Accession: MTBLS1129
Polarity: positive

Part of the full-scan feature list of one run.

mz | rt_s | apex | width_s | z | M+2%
393.873 | 210 | 1.6e4 | 2 | - | -
587.828 | 210 | 1.5e4 | 2 | 2 | -
392.219 | 210 | 1.1e4 | 2 | - | -
568.854 | 210 | 9.0e4 | 2 | 2 | -
582.323 | 210 | 4.5e4 | 1 | 2 | -
577.609 | 210 | 2.5e4 | 2 | - | -
579.313 | 210 | 2.1e4 | 2 | - | -
571.329 | 210 | 1.5e4 | 2 | 2 | -
386.895 | 210 | 1.1e4 | 2 | - | -
386.544 | 210 | 1.1e4 | 2 | - | -
331.208 | 210 | 9.4e3 | 4 | 1 | -
156.040 | 210 | 9.0e3 | 122 | - | -
590.308 | 210 | 8.8e3 | 2 | - | -
239.966 | 210 | 7.6e3 | 28 | 1 | -
610.826 | 210 | 7.4e3 | 1 | 2 | -
255.945 | 211 | 1.3e4 | 5 | - | -
232.929 | 211 | 8.2e4 | 1 | - | -
198.939 | 211 | 1.6e4 | 1 | - | -
316.053 | 211 | 1.4e4 | 1 | - | -
318.878 | 211 | 1.2e4 | 2 | - | -
188.917 | 211 | 9.2e3 | 1 | - | -
231.907 | 211 | 7.8e3 | 7 | - | -
590.868 | 212 | 7.1e4 | 2 | 2 | -
604.338 | 212 | 4.5e4 | 2 | 2 | -
401.570 | 212 | 2.7e4 | 3 | 3 | -
599.629 | 212 | 2.2e4 | 1 | 2 | -
406.893 | 212 | 2.1e4 | 2 | - | -
408.546 | 212 | 2.1e4 | 2 | - | -
407.247 | 212 | 2.1e4 | 2 | 3 | -
399.923 | 212 | 2.0e4 | 2 | - | -
609.844 | 212 | 1.7e4 | 2 | 2 | -
601.326 | 212 | 1.6e4 | 2 | - | -
408.886 | 212 | 1.5e4 | 2 | 3 | -
394.246 | 212 | 1.4e4 | 2 | 3 | -
401.218 | 212 | 1.4e4 | 2 | - | -
593.345 | 212 | 1.3e4 | 2 | 2 | -
395.898 | 212 | 9.1e3 | 1 | - | -
612.320 | 212 | 8.0e3 | 2 | - | -
405.599 | 212 | 8.8e3 | 3 | 3 | -
218.212 | 213 | 8.8e4 | 3 | 1 | -
193.130 | 213 | 2.3e4 | 2 | - | -
712.050 | 213 | 1.7e4 | 2 | 3 | -
612.880 | 213 | 6.9e4 | 2 | 2 | -
414.598 | 213 | 4.3e4 | 2 | 3 | -
626.346 | 213 | 4.1e4 | 1 | 2 | -
421.922 | 213 | 4.0e4 | 2 | 3 | -
416.248 | 213 | 3.8e4 | 2 | 3 | -
420.273 | 213 | 2.8e4 | 2 | 3 | -
421.573 | 213 | 2.8e4 | 2 | - | -
408.921 | 213 | 2.4e4 | 2 | 3 | -
604.364 | 213 | 2.3e4 | 1 | 1 | -
423.223 | 213 | 2.2e4 | 2 | - | -
621.649 | 213 | 2.1e4 | 1 | 2 | -
423.573 | 213 | 1.9e4 | 1 | 3 | -
631.857 | 213 | 1.4e4 | 2 | 2 | -
623.339 | 213 | 1.3e4 | 2 | - | -
415.897 | 213 | 1.3e4 | 2 | - | -
615.355 | 213 | 1.1e4 | 2 | 2 | -
417.900 | 213 | 9.8e3 | 2 | 3 | -
634.333 | 213 | 7.8e3 | 2 | - | -
678.775 | 214 | 1.3e4 | 2 | - | -
678.572 | 214 | 1.3e4 | 2 | - | -
847.962 | 214 | 1.1e4 | 2 | 2 | -
678.972 | 214 | 8.5e3 | 2 | - | -
631.312 | 214 | 7.7e3 | 2 | - | -
434.949 | 214 | 6.2e4 | 2 | 3 | -
634.892 | 214 | 5.6e4 | 2 | - | -
430.926 | 214 | 5.2e4 | 2 | 3 | -
648.362 | 214 | 3.6e4 | 1 | 2 | -
436.243 | 214 | 3.4e4 | 2 | - | -
423.596 | 214 | 3.3e4 | 2 | 3 | -
438.249 | 214 | 3.0e4 | 2 | - | -
643.666 | 214 | 1.8e4 | 2 | 2 | -
430.570 | 214 | 1.3e4 | 2 | - | -
425.247 | 214 | 1.1e4 | 2 | 3 | -
436.602 | 215 | 6.6e4 | 3 | 3 | -
429.271 | 215 | 6.6e4 | 2 | 3 | -
436.249 | 215 | 3.4e4 | 3 | - | -
599.073 | 215 | 2.7e4 | 2 | - | -
437.899 | 215 | 2.3e4 | 2 | - | -
598.822 | 215 | 2.1e4 | 3 | 2 | -
653.870 | 215 | 1.5e4 | 2 | 2 | -
798.090 | 215 | 9.6e3 | 2 | 3 | -
637.370 | 215 | 9.5e3 | 2 | 2 | -
599.575 | 215 | 9.2e3 | 2 | - | -
645.352 | 215 | 9.2e3 | 2 | - | -
439.904 | 215 | 7.8e3 | 1 | 3 | -
473.584 | 216 | 8.1e3 | 2 | 3 | -
667.368 | 216 | 7.9e3 | 2 | - | -
449.627 | 216 | 1.1e5 | 3 | 3 | -
451.273 | 216 | 1.0e5 | 2 | 3 | -
443.950 | 216 | 8.7e4 | 2 | 3 | -
445.601 | 216 | 5.9e4 | 2 | 3 | -
656.909 | 216 | 5.0e4 | 2 | 1 | -
450.921 | 216 | 3.8e4 | 2 | - | -
670.373 | 216 | 3.6e4 | 1 | 2 | -
452.923 | 216 | 3.6e4 | 1 | - | -
438.606 | 216 | 2.5e4 | 2 | - | -
452.574 | 216 | 2.3e4 | 2 | - | -
665.681 | 216 | 1.7e4 | 2 | 2 | -
675.883 | 216 | 1.5e4 | 2 | 2 | -
445.245 | 216 | 1.4e4 | 2 | - | -
471.932 | 216 | 1.1e4 | 2 | 3 | -
439.923 | 216 | 1.1e4 | 2 | - | -
438.942 | 216 | 9.5e3 | 2 | - | -
659.380 | 216 | 7.8e3 | 2 | - | -
678.359 | 216 | 7.4e3 | 2 | - | -
118.064 | 217 | 8.9e3 | 60 | - | -
447.604 | 217 | 8.5e3 | 2 | - | -
700.372 | 217 | 7.8e3 | 2 | - | -
233.077 | 217 | 1.2e5 | 2 | 1 | -
458.625 | 217 | 1.0e5 | 2 | 3 | -
460.275 | 217 | 6.0e4 | 2 | 3 | -
467.601 | 217 | 4.4e4 | 1 | - | -
678.918 | 217 | 4.2e4 | 2 | 2 | -
452.947 | 217 | 4.0e4 | 2 | 3 | -
465.599 | 217 | 4.0e4 | 2 | - | -
692.389 | 217 | 3.5e4 | 1 | 2 | -
486.610 | 217 | 1.6e4 | 2 | 3 | -
687.700 | 217 | 1.4e4 | 1 | 2 | -
697.895 | 217 | 1.4e4 | 2 | 2 | -
149.058 | 217 | 1.4e4 | 2 | - | -
459.924 | 217 | 1.1e4 | 2 | - | -
454.599 | 217 | 1.1e4 | 2 | 3 | -
488.262 | 217 | 1.0e4 | 2 | 3 | -
471.273 | 217 | 7.6e3 | 2 | 3 | -
646.576 | 218 | 2.3e4 | 2 | 2 | -
646.324 | 218 | 1.6e4 | 2 | 2 | -
473.300 | 218 | 1.1e5 | 2 | 3 | -
461.947 | 218 | 1.4e4 | 2 | 3 | -
468.290 | 218 | 1.2e4 | 2 | - | -
469.270 | 218 | 1.1e4 | 2 | 3 | -
482.277 | 219 | 6.4e4 | 1 | - | -
474.953 | 219 | 6.3e4 | 2 | 3 | -
480.274 | 219 | 4.4e4 | 2 | - | -
714.402 | 219 | 4.0e4 | 2 | 2 | -
700.933 | 219 | 3.3e4 | 2 | 2 | -
481.926 | 219 | 2.7e4 | 2 | - | -
501.286 | 219 | 1.8e4 | 2 | 3 | -
719.909 | 219 | 1.5e4 | 2 | 2 | -
709.714 | 219 | 1.4e4 | 1 | 2 | -
474.596 | 219 | 1.3e4 | 2 | - | -
502.938 | 219 | 1.1e4 | 2 | 3 | -
485.951 | 219 | 7.9e3 | 2 | 3 | -
703.574 | 219 | 8.9e3 | 22 | 1 | -
487.976 | 219 | 1.2e5 | 2 | 3 | -
482.296 | 219 | 5.6e4 | 2 | 1 | -
494.950 | 219 | 4.4e4 | 2 | - | -
736.415 | 219 | 3.9e4 | 2 | 2 | -
722.944 | 219 | 2.5e4 | 2 | 2 | -
515.958 | 219 | 2.1e4 | 1 | 3 | -
476.621 | 219 | 1.8e4 | 2 | 3 | -
490.293 | 219 | 1.7e4 | 2 | - | -
741.925 | 219 | 1.4e4 | 2 | 2 | -
517.612 | 219 | 1.3e4 | 2 | - | -
489.274 | 219 | 1.2e4 | 2 | - | -
731.735 | 219 | 1.1e4 | 2 | 2 | -
500.627 | 219 | 9.7e3 | 2 | 3 | -
484.279 | 219 | 7.9e3 | 1 | - | -
489.964 | 220 | 4.3e4 | 2 | - | -
497.290 | 220 | 4.3e4 | 1 | - | -
496.600 | 220 | 2.3e4 | 2 | - | -
413.659 | 220 | 8.9e3 | 2 | 2 | -
555.561 | 220 | 7.9e3 | 2 | - | -
511.283 | 220 | 2.2e4 | 3 | - | -
502.650 | 221 | 1.2e5 | 2 | 3 | -
511.628 | 221 | 8.3e4 | 1 | - | -
504.303 | 221 | 5.9e4 | 2 | 3 | -
758.427 | 221 | 4.5e4 | 2 | 2 | -
509.627 | 221 | 4.1e4 | 2 | - | -
530.636 | 221 | 2.4e4 | 2 | 3 | -
491.298 | 221 | 2.1e4 | 2 | 3 | -
744.955 | 221 | 2.0e4 | 2 | 2 | -
763.939 | 221 | 1.5e4 | 2 | 1 | -
532.288 | 221 | 1.3e4 | 2 | 3 | -
515.302 | 221 | 1.2e4 | 1 | 3 | -
255.942 | 221 | 1.2e4 | 5 | - | -
753.751 | 221 | 1.1e4 | 1 | 2 | -
516.951 | 221 | 9.6e3 | 2 | - | -
498.957 | 221 | 8.1e3 | 1 | - | -
767.984 | 221 | 7.6e3 | 3 | - | -
529.977 | 222 | 1.3e4 | 2 | 3 | -
518.622 | 222 | 1.0e4 | 2 | - | -
645.366 | 222 | 7.5e3 | 2 | 2 | -
518.974 | 222 | 5.9e4 | 2 | 3 | -
524.302 | 222 | 4.7e4 | 2 | - | -
780.442 | 222 | 3.8e4 | 2 | 2 | -
525.953 | 222 | 2.5e4 | 2 | - | -
545.312 | 222 | 2.5e4 | 2 | 3 | -
505.972 | 222 | 2.2e4 | 2 | - | -
527.956 | 222 | 2.0e4 | 1 | 3 | -
130.966 | 222 | 1.9e4 | 123 | - | -
546.962 | 222 | 1.5e4 | 2 | 3 | -
766.968 | 222 | 1.5e4 | 2 | - | -
785.944 | 222 | 1.3e4 | 2 | 2 | -
531.627 | 222 | 9.6e3 | 2 | - | -
506.644 | 222 | 8.4e3 | 2 | - | -
378.168 | 222 | 1.7e4 | 2 | 1 | -
526.987 | 223 | 2.8e4 | 2 | - | -
789.491 | 223 | 1.2e4 | 3 | 1 | -
